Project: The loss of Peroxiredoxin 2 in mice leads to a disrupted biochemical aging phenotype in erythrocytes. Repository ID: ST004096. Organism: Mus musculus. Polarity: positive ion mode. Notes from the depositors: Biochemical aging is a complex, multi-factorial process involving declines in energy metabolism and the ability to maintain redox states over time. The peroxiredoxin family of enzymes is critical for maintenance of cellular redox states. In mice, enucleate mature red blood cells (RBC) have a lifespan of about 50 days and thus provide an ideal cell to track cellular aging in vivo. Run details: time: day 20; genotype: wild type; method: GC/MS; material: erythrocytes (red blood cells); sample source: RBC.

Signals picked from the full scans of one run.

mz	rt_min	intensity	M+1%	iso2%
142.2	6.43	1.1e6	11	9
112.1	6.46	1.5e6	16	2
224.2	6.46	7.8e5	9	2
98.2	6.46	5.9e5	10	-
69.0	6.46	4.1e5	-	-
209.2	6.46	3.2e5	12	-
68.1	6.46	3.1e5	-	-
56.1	6.46	7.8e5	-	-
111.6	6.46	3.4e5	-	-
73.0	6.54	1.7e6	11	-
282.2	6.54	8.0e5	23	6
267.1	6.54	5.1e5	12	6
125.1	6.54	4.4e5	12	7
77.0	6.54	3.8e5	-	-
56.1	6.54	3.2e5	-	-
213.2	6.54	3.0e5	23	-
73.0	6.75	3.8e6	9	-
207.1	6.75	2.2e6	23	14
295.1	6.75	3.2e5	-	-
72.2	6.78	3.6e5	-	-
204.2	6.91	2.3e6	16	9
218.2	6.91	1.3e6	19	6
73.0	6.91	2.4e6	11	20
147.1	6.91	6.9e5	-	-
241.1	6.92	2.3e6	16	9
256.1	6.92	4.6e5	26	13
216.2	7.04	4.0e5	22	7
72.2	7.04	3.8e5	-	-
96.1	7.10	3.2e5	-	-
77.1	7.10	3.0e5	-	-
112.1	7.10	9.0e5	10	5
73.1	7.11	1.4e6	11	18
218.2	7.11	5.2e5	-	-
219.2	7.11	4.2e5	24	-
117.0	7.11	3.7e5	11	24
86.0	7.12	3.8e5	-	-
147.3	7.40	3.3e5	-	-
126.1	7.41	1.1e6	12	-
72.1	7.75	3.4e5	-	-
281.1	7.76	3.2e5	20	24
190.2	7.83	8.9e5	22	7
91.1	7.83	3.8e6	-	-
92.1	7.83	3.8e6	9	2
147.1	7.83	7.8e5	-	-
57.1	7.83	7.2e5	10	12
105.1	7.83	3.5e5	-	-
73.0	7.84	2.1e6	9	12
281.1	7.84	1.1e6	-	-
282.2	7.84	3.9e5	-	-
73.1	7.89	1.1e6	-	-
195.2	8.07	5.3e5	-	-
196.1	8.08	8.2e6	15	4
73.0	8.08	3.6e6	9	10
147.1	8.08	7.4e5	-	-
77.1	8.08	3.8e5	12	7
270.2	8.08	3.4e5	-	-
194.4	8.08	3.6e5	-	-
232.2	8.12	3.6e5	28	16
156.1	8.15	3.4e6	16	-
73.0	8.15	2.4e6	11	19
147.1	8.15	1.0e6	15	12
230.2	8.15	4.2e5	17	17
142.2	8.80	5.9e5	15	11
73.0	8.83	1.6e6	12	21
246.2	8.83	1.2e6	20	11
147.1	8.83	6.9e5	-	-
128.1	8.83	5.5e5	15	-
207.3	9.03	3.4e5	-	-
451.2	9.09	5.5e5	22	11
73.0	9.10	6.0e5	-	-
92.1	9.30	3.1e6	9	3
91.1	9.30	2.6e6	-	-
218.3	9.30	6.2e5	19	-
276.4	9.35	3.9e5	-	-
73.0	9.36	4.5e6	9	11
277.2	9.36	4.0e6	21	5
292.3	9.36	1.5e6	29	7
57.1	9.36	7.6e5	8	16
221.2	9.36	6.1e5	23	9
73.0	9.57	4.0e6	12	15
227.2	9.57	2.2e6	25	14
147.1	9.57	2.0e6	-	-
203.2	9.57	1.5e6	22	11
156.1	9.57	5.2e5	20	11
72.5	9.57	5.1e5	-	-
216.2	9.57	4.5e5	21	-
126.1	9.57	3.6e5	-	-
317.2	9.57	6.8e5	21	22
128.0	9.57	5.9e5	-	-
148.1	9.57	4.6e5	-	-
146.1	9.57	3.3e5	-	-
227.3	9.72	5.3e5	-	-
71.1	9.72	4.9e5	-	-
115.1	9.72	4.3e5	-	-
185.2	9.72	3.7e5	-	-
243.3	9.72	3.5e5	-	-
66.7	9.72	3.0e5	-	-
73.0	9.73	1.9e7	13	-
117.0	9.73	1.4e7	8	5
271.2	9.73	1.3e7	22	6
75.0	9.73	1.3e7	8	4
129.0	9.73	6.0e6	15	-
132.1	9.73	3.9e6	14	4
145.1	9.73	3.2e6	12	-
55.1	9.73	3.2e6	-	-
131.1	9.73	2.2e6	-	-
116.1	9.73	1.9e6	-	-
72.1	9.73	1.7e6	-	-
69.1	9.73	1.4e6	-	-
57.1	9.73	8.6e5	-	-
270.3	9.73	7.9e5	-	-
201.2	9.73	7.2e5	15	8
269.6	9.73	6.6e5	-	-
61.1	9.73	6.5e5	6	4
95.1	9.73	5.6e5	-	-
56.1	9.73	5.1e5	-	-
98.1	9.73	5.1e5	-	-
143.1	9.73	5.1e5	-	-
97.1	9.73	4.9e5	-	-
83.1	9.73	4.8e5	-	-
59.0	9.73	4.5e5	-	-
67.1	9.73	3.9e5	-	-
187.3	9.73	3.8e5	15	11
128.0	9.73	3.7e5	-	-
81.2	9.73	3.6e5	-	-
58.1	9.73	3.3e5	-	-
84.1	9.73	3.3e5	-	-
159.0	9.73	3.2e5	-	-
70.1	9.73	3.1e5	-	-
357.1	9.75	3.8e5	28	15
299.1	9.75	5.4e5	20	16
253.1	9.84	8.3e5	-	-
73.0	9.85	1.4e6	-	-
156.1	9.85	8.0e5	15	10
147.1	9.85	4.9e5	-	-
155.1	9.85	4.8e5	-	-
75.0	9.85	3.7e5	-	-
357.1	10.03	6.4e5	31	15
72.2	10.03	1.5e6	-	-
217.2	10.03	1.4e6	-	-
299.1	10.03	1.0e6	-	-
300.2	10.03	1.0e6	-	-
211.1	10.03	5.1e5	-	-
301.1	10.03	4.9e5	-	-
133.1	10.03	4.0e5	-	-
131.1	10.03	3.8e5	-	-
132.1	10.03	3.6e5	-	-
315.2	10.03	3.3e5	24	17
387.2	10.03	3.2e5	-	-
302.1	10.03	3.1e5	18	-
218.1	10.04	1.8e7	18	8
73.0	10.04	1.7e7	10	9
226.1	10.04	6.5e6	25	-
147.1	10.04	3.3e6	18	10
228.1	10.04	2.8e6	16	3
100.1	10.04	1.6e6	-	-
125.0	10.04	7.3e5	-	-
146.1	10.04	6.5e5	-	-
225.2	10.04	6.4e5	-	-
59.1	10.04	5.2e5	-	-
130.0	10.04	4.2e5	-	-
71.2	10.04	4.1e5	-	-
101.1	10.04	3.9e5	-	-
103.1	10.04	3.8e5	10	20
216.7	10.04	7.2e5	-	-
73.0	10.13	7.1e5	13	-
142.1	10.13	5.9e5	-	-
142.2	10.13	5.4e5	-	-
73.0	10.52	1.3e6	12	-
191.2	10.56	4.6e5	24	13
204.2	10.57	1.8e6	23	11
73.1	10.57	1.4e6	11	13
147.1	10.57	5.2e5	15	10
246.0	10.61	3.5e5	-	-
92.1	10.61	3.3e6	10	1
91.1	10.61	2.7e6	-	-
246.4	10.61	5.8e5	-	-
57.1	10.61	3.4e5	-	-
133.1	10.61	3.1e5	-	-
73.0	10.65	5.0e5	-	-
147.1	10.74	5.3e5	17	10
318.2	10.74	4.6e5	34	-
230.2	10.74	3.2e5	20	-
73.0	10.74	2.4e6	11	9
174.2	10.74	1.5e6	-	-
317.3	10.74	1.2e6	10	13
156.2	10.74	6.9e5	18	8
128.1	10.74	4.8e5	-	-
175.2	10.74	4.0e5	-	-
189.1	10.99	3.1e5	-	-
204.2	11.00	4.4e6	18	10
73.0	11.00	3.0e6	7	8
191.2	11.00	1.2e6	20	12
147.1	11.00	7.8e5	18	-
217.2	11.00	7.2e5	-	-
203.3	11.00	4.2e5	-	-
73.0	11.36	1.9e6	11	-
313.2	11.36	1.2e6	21	8
75.0	11.36	1.1e6	9	9
132.0	11.36	4.6e5	-	-
